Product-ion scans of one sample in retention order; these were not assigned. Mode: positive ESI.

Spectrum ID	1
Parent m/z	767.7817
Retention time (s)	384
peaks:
MZ=184.0734|INT=29
MZ=185.0767|INT=3
MZ=579.5326|INT=2
MZ=758.5662|INT=95
MZ=759.5693|INT=100
MZ=760.5707|INT=13

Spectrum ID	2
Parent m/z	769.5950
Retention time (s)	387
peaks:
MZ=184.0735|INT=7
MZ=579.5323|INT=11
MZ=580.5375|INT=100
MZ=597.4837|INT=3
MZ=721.4763|INT=3
MZ=752.5505|INT=7
MZ=758.5675|INT=21
MZ=759.5723|INT=3
MZ=769.5853|INT=24

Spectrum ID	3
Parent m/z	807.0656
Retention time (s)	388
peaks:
MZ=124.9998|INT=3
MZ=146.9823|INT=4
MZ=184.0738|INT=100
MZ=185.0771|INT=6
MZ=601.5177|INT=4
MZ=623.4968|INT=24
MZ=624.5047|INT=13
MZ=747.4962|INT=20
MZ=748.4960|INT=13
MZ=784.5789|INT=6
MZ=785.5839|INT=6
MZ=786.5968|INT=9
MZ=787.5873|INT=6
MZ=807.0688|INT=4

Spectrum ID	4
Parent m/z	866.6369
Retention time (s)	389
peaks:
MZ=184.0742|INT=11
MZ=808.5837|INT=100
MZ=866.6367|INT=16

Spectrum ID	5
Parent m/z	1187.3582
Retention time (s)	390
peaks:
MZ=184.0741|INT=18
MZ=758.5666|INT=51
MZ=759.5709|INT=13
MZ=780.5490|INT=12
MZ=782.5685|INT=26
MZ=784.5836|INT=77
MZ=785.5872|INT=22
MZ=806.5651|INT=52
MZ=807.5730|INT=17
MZ=808.5820|INT=100
MZ=809.5850|INT=18
MZ=830.5638|INT=10
MZ=831.5720|INT=12
MZ=1187.3561|INT=41

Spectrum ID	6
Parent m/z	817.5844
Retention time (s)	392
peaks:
MZ=184.0737|INT=20
MZ=185.0763|INT=3
MZ=758.5673|INT=7
MZ=759.5714|INT=100
MZ=784.5833|INT=3
MZ=808.5823|INT=16
MZ=809.5869|INT=14

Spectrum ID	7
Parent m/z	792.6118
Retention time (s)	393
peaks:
MZ=184.0737|INT=59
MZ=651.5280|INT=7
MZ=758.5650|INT=9
MZ=759.5701|INT=8
MZ=782.5668|INT=11
MZ=783.5715|INT=10
MZ=784.5838|INT=100
MZ=785.5853|INT=10

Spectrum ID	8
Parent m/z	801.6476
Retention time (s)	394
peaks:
MZ=184.0733|INT=34
MZ=185.0748|INT=1
MZ=219.1740|INT=1
MZ=463.3296|INT=5
MZ=743.5475|INT=1
MZ=743.5759|INT=2
MZ=743.5949|INT=1
MZ=772.5854|INT=1
MZ=783.6457|INT=3
MZ=784.5840|INT=54
MZ=785.5735|INT=5
MZ=796.5834|INT=6
MZ=801.6434|INT=100

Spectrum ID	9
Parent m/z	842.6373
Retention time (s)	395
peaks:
MZ=184.0732|INT=12
MZ=784.5811|INT=100
MZ=842.6343|INT=13

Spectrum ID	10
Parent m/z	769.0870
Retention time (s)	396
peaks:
MZ=124.9999|INT=3
MZ=184.0735|INT=100
MZ=185.0763|INT=21
MZ=186.0776|INT=8
MZ=570.5210|INT=5
MZ=579.5341|INT=8
MZ=580.5366|INT=6
MZ=623.5013|INT=3
MZ=627.5234|INT=19
MZ=628.5264|INT=7
MZ=694.5171|INT=12
MZ=731.6042|INT=27
MZ=747.4869|INT=7
MZ=753.5876|INT=43

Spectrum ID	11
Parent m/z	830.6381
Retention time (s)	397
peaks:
MZ=184.0732|INT=15
MZ=625.5186|INT=2
MZ=647.4991|INT=23
MZ=771.4911|INT=24
MZ=772.5825|INT=100
MZ=784.5798|INT=2

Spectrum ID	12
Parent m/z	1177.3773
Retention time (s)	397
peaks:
MZ=184.0734|INT=11
MZ=731.6005|INT=3
MZ=758.5669|INT=3
MZ=759.5796|INT=3
MZ=766.5743|INT=5
MZ=767.5687|INT=5
MZ=768.5797|INT=3
MZ=772.5838|INT=3
MZ=782.5818|INT=2
MZ=784.5806|INT=100
MZ=785.5856|INT=96
MZ=786.5876|INT=24
MZ=787.5855|INT=3
MZ=796.5794|INT=3

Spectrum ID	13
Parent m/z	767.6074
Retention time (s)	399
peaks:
MZ=125.0002|INT=4
MZ=184.0736|INT=100
MZ=185.0767|INT=27
MZ=481.3484|INT=2
MZ=526.3288|INT=3
MZ=527.3323|INT=6
MZ=625.5179|INT=3
MZ=626.5217|INT=43
MZ=765.1050|INT=8

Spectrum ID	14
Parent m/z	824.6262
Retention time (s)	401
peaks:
MZ=184.0743|INT=16
MZ=766.5734|INT=100
MZ=824.6153|INT=36

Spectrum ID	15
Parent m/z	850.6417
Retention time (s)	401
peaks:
MZ=184.0742|INT=12
MZ=792.5890|INT=100
MZ=850.6365|INT=16

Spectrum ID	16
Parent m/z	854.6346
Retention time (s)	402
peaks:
MZ=184.0739|INT=11
MZ=796.5848|INT=100
MZ=854.6387|INT=20

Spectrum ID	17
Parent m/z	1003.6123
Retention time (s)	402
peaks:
MZ=184.0734|INT=8
MZ=767.5875|INT=3
MZ=808.5803|INT=11
MZ=809.5882|INT=100
MZ=1003.6210|INT=30

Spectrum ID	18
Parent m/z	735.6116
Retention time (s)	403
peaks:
MZ=125.0011|INT=4
MZ=184.0742|INT=100
MZ=185.0773|INT=30
MZ=733.2073|INT=6

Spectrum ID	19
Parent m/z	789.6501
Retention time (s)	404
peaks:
MZ=184.0748|INT=52
MZ=437.3104|INT=2
MZ=606.4922|INT=4
MZ=729.4790|INT=2
MZ=730.4797|INT=15
MZ=731.6046|INT=100
MZ=760.5772|INT=3
MZ=768.5919|INT=4
MZ=769.5695|INT=3
MZ=771.6485|INT=4
MZ=772.5817|INT=6
MZ=784.5695|INT=4
MZ=784.6063|INT=2

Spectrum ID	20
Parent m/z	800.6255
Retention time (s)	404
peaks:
MZ=184.0748|INT=21
MZ=742.5726|INT=100

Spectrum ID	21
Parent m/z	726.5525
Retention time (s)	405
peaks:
MZ=203.1789|INT=6
MZ=279.2675|INT=4
MZ=280.2740|INT=5
MZ=361.2751|INT=49
MZ=362.2778|INT=100
MZ=363.2800|INT=69
MZ=364.2597|INT=47
MZ=365.2641|INT=56
MZ=366.2669|INT=28
MZ=485.2870|INT=9
MZ=486.2856|INT=9
MZ=584.5126|INT=10
MZ=585.5131|INT=70
MZ=708.5229|INT=12

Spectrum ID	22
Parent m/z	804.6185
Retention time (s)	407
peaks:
MZ=184.0731|INT=100
MZ=185.0750|INT=6
MZ=504.3524|INT=4
MZ=528.3320|INT=5
MZ=619.5678|INT=4
MZ=621.4856|INT=8
MZ=663.5293|INT=3
MZ=676.4443|INT=4
MZ=744.2270|INT=4
MZ=745.4763|INT=9
MZ=745.5747|INT=3
MZ=746.5128|INT=4
MZ=746.5950|INT=94
MZ=760.5909|INT=14

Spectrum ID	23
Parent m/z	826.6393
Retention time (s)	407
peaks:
MZ=184.0741|INT=15
MZ=768.5881|INT=100
MZ=826.6372|INT=20

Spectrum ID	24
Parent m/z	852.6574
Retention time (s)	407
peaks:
MZ=184.0740|INT=12
MZ=794.6033|INT=100
MZ=852.6530|INT=13

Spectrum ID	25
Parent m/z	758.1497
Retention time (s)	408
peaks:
MZ=125.0002|INT=3
MZ=184.0738|INT=100
MZ=185.0769|INT=5

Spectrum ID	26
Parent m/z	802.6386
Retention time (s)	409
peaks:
MZ=184.0737|INT=17
MZ=743.4936|INT=2
MZ=744.5873|INT=100
MZ=802.6331|INT=22

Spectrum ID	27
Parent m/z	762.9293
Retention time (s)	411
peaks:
MZ=125.0006|INT=4
MZ=184.0742|INT=100
MZ=185.0774|INT=47
MZ=186.0790|INT=20
MZ=760.1396|INT=7

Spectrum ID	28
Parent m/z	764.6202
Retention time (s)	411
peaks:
MZ=184.0739|INT=61
MZ=185.0772|INT=27
MZ=186.0788|INT=26
MZ=187.0815|INT=6
MZ=579.5333|INT=100
MZ=705.4824|INT=4
MZ=750.5435|INT=3
MZ=760.5851|INT=5
MZ=761.5831|INT=3
MZ=762.5915|INT=4

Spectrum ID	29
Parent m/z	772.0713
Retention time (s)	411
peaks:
MZ=125.0011|INT=3
MZ=184.0744|INT=100
MZ=185.0780|INT=11
MZ=186.0794|INT=2
MZ=577.5233|INT=2
MZ=599.5048|INT=5
MZ=600.5002|INT=3
MZ=723.4911|INT=7
MZ=724.5102|INT=5
MZ=760.5830|INT=43
MZ=761.5880|INT=37
MZ=762.6023|INT=2
MZ=772.0776|INT=9

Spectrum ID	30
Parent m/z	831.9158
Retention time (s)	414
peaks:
MZ=184.0729|INT=49
MZ=185.0770|INT=4
MZ=648.5720|INT=2
MZ=649.5156|INT=11
MZ=772.5498|INT=4
MZ=773.5136|INT=12
MZ=773.5970|INT=5
MZ=810.5952|INT=96
MZ=811.5972|INT=100
MZ=812.6035|INT=10

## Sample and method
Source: Homo sapiens
Study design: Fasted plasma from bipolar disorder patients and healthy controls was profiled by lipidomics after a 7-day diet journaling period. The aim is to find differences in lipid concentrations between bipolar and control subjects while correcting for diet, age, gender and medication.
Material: fasted plasma
Method: positive mode QTOF
Clinical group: bipolar disorder (type I)
Study: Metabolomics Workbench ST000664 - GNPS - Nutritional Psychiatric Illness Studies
